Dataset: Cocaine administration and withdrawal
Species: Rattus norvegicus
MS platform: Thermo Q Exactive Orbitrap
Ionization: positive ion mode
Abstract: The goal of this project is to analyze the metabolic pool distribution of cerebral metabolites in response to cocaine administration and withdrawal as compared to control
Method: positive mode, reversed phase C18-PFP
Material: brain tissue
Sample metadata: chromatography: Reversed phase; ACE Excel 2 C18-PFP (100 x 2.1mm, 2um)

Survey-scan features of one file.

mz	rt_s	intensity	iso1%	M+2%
264.9	357	3.2e5	17	-
185.1	357	2.9e5	-	-
153.2	357	2.9e5	7	-
805.2	358	2.3e7	-	-
395.1	358	1.3e7	26	4
808.7	358	7.1e5	-	-
411.2	358	5.0e5	-	-
819.4	358	4.9e5	29	-
802.6	358	4.2e5	-	-
620.3	358	2.8e5	-	-
603.7	358	2.3e5	43	-
619.2	358	2.2e5	-	-
621.2	358	2.1e5	-	-
818.5	358	2.0e5	-	-
826.6	358	1.6e5	51	19
806.8	358	7.5e6	-	-
624.6	358	2.9e6	62	-
623.4	358	2.2e6	-	-
810.2	358	1.8e6	-	-
411.8	358	9.0e5	20	-
410.6	358	4.1e5	-	-
454.0	358	3.9e5	30	-
819.0	358	3.8e5	37	-
619.6	358	3.4e5	-	-
898.9	358	1.9e5	66	-
900.9	358	1.9e5	49	-
688.4	358	1.6e5	66	-
626.0	358	4.7e5	-	-
503.3	358	3.5e5	18	-
505.3	358	1.9e5	40	-
897.0	358	1.8e5	-	-
507.3	358	1.7e5	41	-
204.8	360	6.6e5	21	-
172.9	360	9.0e5	-	-
174.9	360	5.3e5	-	-
206.7	360	4.4e5	-	-
328.7	360	4.0e5	37	-
330.8	360	3.7e5	21	-
326.7	360	3.6e5	-	-
177.0	360	3.3e5	-	-
